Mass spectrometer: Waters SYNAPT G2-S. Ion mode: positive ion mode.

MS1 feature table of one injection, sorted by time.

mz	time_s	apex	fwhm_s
121.065	47	2.0e3	8
231.139	47	1.9e3	7
181.086	47	1.9e3	5
163.075	47	1.9e3	4
194.081	47	1.9e3	5
191.081	47	1.9e3	9
217.158	47	1.8e3	4
149.071	47	1.8e3	5
114.066	47	1.8e3	4
169.121	47	1.8e3	9
248.129	47	1.8e3	6
193.121	47	1.8e3	5
185.131	47	1.8e3	6
123.080	47	1.7e3	5
115.054	47	1.7e3	5
109.065	47	1.7e3	5
224.092	47	1.6e3	6
210.112	47	1.6e3	7
189.091	47	1.6e3	6
176.107	47	1.6e3	9
204.102	47	1.6e3	6
233.118	47	1.6e3	9
220.107	47	1.6e3	7
125.059	47	1.6e3	4
175.112	47	1.6e3	10
262.144	47	1.5e3	10
207.101	47	1.5e3	11
132.081	47	1.5e3	7
161.096	47	1.5e3	8
151.075	47	1.5e3	7
208.134	47	1.5e3	7
261.149	47	1.4e3	5
141.069	47	1.4e3	3
120.081	47	1.4e3	7
187.112	47	1.4e3	7
225.123	47	1.4e3	9
247.133	47	1.4e3	4
238.107	47	1.4e3	8
192.138	47	1.4e3	8
194.154	47	1.4e3	15
